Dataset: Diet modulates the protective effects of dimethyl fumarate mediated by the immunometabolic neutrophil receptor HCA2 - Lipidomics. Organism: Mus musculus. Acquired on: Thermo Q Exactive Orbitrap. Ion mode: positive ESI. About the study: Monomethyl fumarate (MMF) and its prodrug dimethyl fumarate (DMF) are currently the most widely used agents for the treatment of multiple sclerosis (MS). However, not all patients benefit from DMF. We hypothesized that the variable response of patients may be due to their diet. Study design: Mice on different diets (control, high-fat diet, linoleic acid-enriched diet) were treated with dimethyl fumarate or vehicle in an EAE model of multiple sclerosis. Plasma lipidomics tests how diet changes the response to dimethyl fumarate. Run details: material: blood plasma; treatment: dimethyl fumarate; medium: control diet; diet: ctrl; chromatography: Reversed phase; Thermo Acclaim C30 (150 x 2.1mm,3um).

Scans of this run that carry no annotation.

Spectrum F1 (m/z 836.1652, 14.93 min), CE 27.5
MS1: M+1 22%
86.0967 381
91.9526 110
146.9822 273
652.6018 999
653.6062 274
776.5957 283
777.5980 90

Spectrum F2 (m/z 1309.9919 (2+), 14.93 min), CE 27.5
652.6027 799
653.6088 251
686.8883 41
776.5945 999
777.5993 313
779.8936 42
835.6680 766
836.6717 273
1648.3739 50

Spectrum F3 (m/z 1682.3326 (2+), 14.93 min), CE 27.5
241.5409 73
307.4309 72
382.2040 82
504.2090 79
652.6031 851
653.6104 216
776.5963 999
777.5992 250
835.6737 883
836.6720 219
1004.7862 110
1417.4478 101
2113.4805 123
3343.3899 142
3344.7666 129

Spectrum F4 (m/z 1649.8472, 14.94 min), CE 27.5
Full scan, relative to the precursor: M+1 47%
146.9822 103
652.6022 999
653.6059 825
776.5955 629
777.5980 642
778.6005 47
835.6694 219
836.6716 251

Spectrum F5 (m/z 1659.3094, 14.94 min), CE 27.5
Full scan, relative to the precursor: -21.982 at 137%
146.9820 140
150.4904 93
393.3699 144
652.6020 999
653.6141 422
728.3796 161
776.5908 719
777.5985 491
787.5638 219

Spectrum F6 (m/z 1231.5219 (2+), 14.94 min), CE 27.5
184.0734 630
408.7388 184
426.5823 185
440.9126 194
652.6015 999
653.6118 492
654.6016 200
776.5920 987
777.5986 641
835.6699 681
836.6821 459
1298.9313 249
1674.5216 268
2007.3677 231

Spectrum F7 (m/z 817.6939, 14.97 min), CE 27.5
184.0740 999
185.0774 148
186.0782 43

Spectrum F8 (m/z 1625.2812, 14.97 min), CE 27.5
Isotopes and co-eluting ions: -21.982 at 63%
137.7469 52
146.9819 140
184.0743 202
239.0102 69
311.6731 86
381.6164 93
445.3707 116
616.4053 92
626.5834 156
629.5505 178
652.6013 999
653.6083 263
654.6088 151
750.5872 110
751.5981 109
752.5859 133
753.5438 177
776.5977 874
777.6008 146
778.6016 135
835.6664 255
1076.7805 111
1138.0350 102

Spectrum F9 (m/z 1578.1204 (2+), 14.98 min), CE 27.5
217.8004 167
227.7165 170
263.4320 171
652.5999 913
653.6050 246
776.5946 999
777.5983 428
835.6683 812
836.6718 223
1199.8110 553
1318.8732 236
1395.3022 245

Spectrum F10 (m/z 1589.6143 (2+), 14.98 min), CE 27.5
220.5435 110
240.4045 115
245.3471 139
259.9138 136
273.8737 137
347.2607 141
363.7613 145
470.2479 163
652.6006 999
653.6091 348
776.5950 867
777.6007 407
835.6623 458
836.6792 334
839.9398 174
870.5490 168
876.4990 209
877.4432 223
1486.4170 221
2106.3757 198
2845.2937 236

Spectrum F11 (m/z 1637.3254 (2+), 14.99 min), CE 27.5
231.9863 136
279.8757 193
295.5708 178
652.6010 794
653.6108 450
654.5912 203
776.5942 999
777.5923 350
812.6162 224
835.6678 918
836.6669 292
1870.4281 309
1938.3741 283
2506.2200 326

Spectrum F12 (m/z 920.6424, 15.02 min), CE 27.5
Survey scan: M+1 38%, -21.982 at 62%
86.0964 271
91.9513 546
146.9823 227
652.6035 999
776.5956 805
835.6617 228

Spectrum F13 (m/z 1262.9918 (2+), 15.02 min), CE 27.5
178.2933 108
193.3914 109
213.1329 113
246.1842 132
263.3939 126
370.7661 132
499.9662 153
626.5850 412
652.6061 683
653.6091 174
725.4095 159
750.5844 366
776.5920 999
809.6526 408
835.6762 373
886.7700 182
1379.7057 185
1793.8466 190
1821.7855 177
1831.7266 173

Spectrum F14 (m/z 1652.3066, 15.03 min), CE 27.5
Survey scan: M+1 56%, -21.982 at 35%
124.0898 139
129.6004 168
146.9819 302
149.4483 157
158.7571 147
166.9040 161
184.0739 180
221.0204 192
388.4208 220
435.9214 230
652.6046 999
653.6066 791
654.6096 394
761.2844 280
765.6301 233
776.5991 507
777.5984 781
779.5924 281
836.6660 333

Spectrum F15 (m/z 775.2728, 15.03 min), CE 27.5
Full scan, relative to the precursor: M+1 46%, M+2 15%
91.0577 83
91.9529 70
167.0564 138
169.0536 44
184.0738 999
185.0774 78
221.0858 62
225.0430 215
226.0450 85
227.0419 107
239.0959 343
240.0968 198
241.0934 145
296.1044 58
299.0622 78
300.0631 76
301.0595 100

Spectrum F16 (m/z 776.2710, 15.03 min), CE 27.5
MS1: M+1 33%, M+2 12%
65.0315 57
75.9230 45
79.0914 47
91.0578 104
91.9532 338
146.9817 59
158.2009 51
167.0560 190
168.0585 53
184.0739 999
185.0778 168
225.0438 122
226.0429 52
227.0415 157
239.0961 241
240.0962 135
241.0939 192
299.0612 104
300.0628 66
301.0601 148
371.1242 60
433.8100 51
491.6898 56
538.8260 53
554.4062 65
652.5994 172
664.6057 65

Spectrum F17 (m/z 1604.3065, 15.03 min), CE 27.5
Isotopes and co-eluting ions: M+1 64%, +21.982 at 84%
126.7607 49
132.9039 52
143.0791 63
184.0739 999
286.8468 73
385.6484 72
489.6185 87
498.9258 96
652.6057 92

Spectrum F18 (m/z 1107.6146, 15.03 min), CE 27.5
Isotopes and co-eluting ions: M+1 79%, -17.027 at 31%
86.0974 242
91.9497 558
283.1591 166
652.6033 824
776.5942 999
835.6642 417
858.4921 198
960.0527 173

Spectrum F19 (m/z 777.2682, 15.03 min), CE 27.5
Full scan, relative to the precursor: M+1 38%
74.0707 170
91.0575 215
91.9531 787
167.0571 236
184.0740 999
227.0405 271
239.0957 337
287.3088 305
486.8210 290
592.8477 237
594.9615 252
652.6027 395
653.6060 347
688.9573 243

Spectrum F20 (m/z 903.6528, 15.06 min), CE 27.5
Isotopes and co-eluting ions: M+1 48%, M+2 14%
86.0967 238
91.9523 61
146.9823 137
184.0741 67
652.6030 999
776.5958 526
835.6707 128

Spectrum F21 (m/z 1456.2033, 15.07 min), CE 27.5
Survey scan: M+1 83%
146.9824 207
171.0756 133
278.1185 152
291.2525 157
331.9359 161
359.6826 164
626.5825 529
638.0269 176
652.5965 999
750.5726 667
776.5831 644
807.9418 170
809.6549 285
835.6591 254
1089.3949 195
1394.5078 200

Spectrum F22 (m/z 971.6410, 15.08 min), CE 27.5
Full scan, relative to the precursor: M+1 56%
86.0968 146
91.9492 120
93.0292 57
110.1485 55
111.0865 58
146.9829 81
164.9489 71
298.8759 74
309.3131 80
451.4578 84
517.8653 73
652.6015 999
776.5977 486
835.6628 84

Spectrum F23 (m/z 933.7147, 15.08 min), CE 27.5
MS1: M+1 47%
91.9515 484
144.0347 110
234.2618 83
335.2202 497
441.8578 94
514.2524 103
630.4000 84
653.4755 423
842.7460 95
933.7181 999

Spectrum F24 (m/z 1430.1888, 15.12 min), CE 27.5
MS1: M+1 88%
146.9817 132
242.2789 102
619.3910 97
626.5850 999
750.5829 746
809.6514 208
966.8395 106

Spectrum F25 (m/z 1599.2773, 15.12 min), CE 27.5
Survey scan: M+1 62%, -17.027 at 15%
110.0146 60
113.1822 70
124.8749 76
134.6857 85
146.9821 208
153.4273 86
184.0742 505
200.2483 87
295.7621 123
376.2053 121
462.4337 120
626.5848 999
627.5921 321
628.5927 152
643.9334 125
750.5814 961
751.5884 201
752.5911 231
753.5718 140
755.5022 125
809.6545 290
892.4519 175

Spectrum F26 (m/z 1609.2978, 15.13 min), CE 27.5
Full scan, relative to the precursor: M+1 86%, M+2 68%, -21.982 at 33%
138.4903 98
146.9821 142
184.0734 266
200.8253 136
242.6371 124
318.9678 177
325.1594 168
400.2226 168
551.5620 167
596.8240 163
626.5834 999
652.5978 189
750.5804 819
782.2519 204
809.6566 207
962.6400 199

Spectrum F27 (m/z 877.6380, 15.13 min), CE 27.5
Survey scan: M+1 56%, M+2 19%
86.0967 235
91.9543 50
146.9823 158
184.0738 266
626.5867 999
750.5797 670
809.6527 159

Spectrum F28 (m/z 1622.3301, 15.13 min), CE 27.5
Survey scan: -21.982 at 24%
114.0106 57
117.9021 77
133.5871 72
146.9819 261
151.7446 69
156.5070 75
184.0739 190
214.4846 97
264.3909 119
269.9906 120
336.4094 114
337.5657 102
541.4363 127
626.5868 999
627.5919 450
652.5982 895
653.6050 475
750.5839 673
751.5807 398
752.5780 146
776.5902 605
777.5981 390
809.6581 234
810.6503 194
835.6686 311
836.6807 250
963.3353 136
1530.7220 137

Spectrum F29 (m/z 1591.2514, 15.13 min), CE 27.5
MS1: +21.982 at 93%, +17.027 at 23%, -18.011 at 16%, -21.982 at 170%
110.3219 103
134.2190 111
144.5118 102
145.7189 104
146.9814 154
147.7401 102
184.0739 314
225.8730 128
227.4018 149
303.3976 174
353.3157 152
381.9759 169
626.5889 999
627.5886 618
750.5819 632
751.5858 517
809.6561 431
810.6574 312
961.2958 213
1074.8391 214

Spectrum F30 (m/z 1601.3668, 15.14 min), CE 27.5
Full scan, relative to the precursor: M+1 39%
128.1133 52
129.9946 51
133.3373 59
146.9819 131
184.0740 999
451.9380 93
492.3519 102
502.1678 81
626.5879 187
714.5235 107
750.5810 106
808.2444 94
1135.8484 105
1373.5447 113

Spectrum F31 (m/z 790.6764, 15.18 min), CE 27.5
184.0740 999

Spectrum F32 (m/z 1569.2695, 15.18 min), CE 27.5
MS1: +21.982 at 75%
137.5160 43
177.5851 45
177.6783 49
184.0740 999
185.0757 65
185.6360 44
204.1930 44
204.5247 48
221.8315 59
224.3406 55
442.8805 61
463.8107 74
527.5674 68

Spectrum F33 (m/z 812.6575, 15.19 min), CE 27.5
71.0861 43
86.0967 342
91.9529 74
95.0862 42
97.1018 44
146.9822 999
184.0738 583
185.0780 60
264.2688 118
265.2731 163
266.2772 52
469.2685 50
607.5652 199
627.5943 48
628.5903 68
629.5551 219
753.5620 121

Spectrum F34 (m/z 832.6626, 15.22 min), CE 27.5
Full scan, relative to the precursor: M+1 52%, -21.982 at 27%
57.9151 5
91.9481 10
91.9537 9
133.9519 6
184.0745 16
314.9551 5
374.4009 5
507.0729 5
548.8316 7
554.2266 6
565.7141 5
652.6048 7
670.6269 7
832.6660 999

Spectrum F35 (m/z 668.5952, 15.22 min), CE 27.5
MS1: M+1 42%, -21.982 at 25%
84.0089 14
91.9531 51
331.1525 11
364.4325 12
622.2659 15
668.5973 999

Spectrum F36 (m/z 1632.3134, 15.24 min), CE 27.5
139.1995 322
143.2785 308
146.9816 510
147.2298 354
154.5356 355
171.6734 341
270.0464 476
286.1144 436
289.2148 458
360.1508 611
431.9203 519
600.2567 589
763.5656 999
764.5696 756
1078.6277 515
1265.9709 658
1296.4000 645
1315.9229 739

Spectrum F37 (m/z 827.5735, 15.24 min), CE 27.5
91.9530 154
167.9802 74
184.0739 999
185.0774 120
185.9898 41
827.5776 214

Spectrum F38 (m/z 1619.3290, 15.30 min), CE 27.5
119.7462 191
123.5030 246
132.4910 249
147.3015 220
182.8212 291
195.4932 269
249.3814 301
264.2727 351
376.8458 371
396.9303 394
532.5441 370
626.5907 999
627.5969 628
634.5071 406
671.0234 457
750.5790 782
751.5865 590
962.4113 427
1038.7175 454
1050.2954 460

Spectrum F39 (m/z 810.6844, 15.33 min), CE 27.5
86.0967 373
91.9504 60
146.9823 316
184.0739 918
252.2690 59
264.2413 44
264.2692 752
282.2803 92
626.5907 121
627.5904 999
751.5809 357

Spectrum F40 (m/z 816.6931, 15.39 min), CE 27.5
184.0740 999
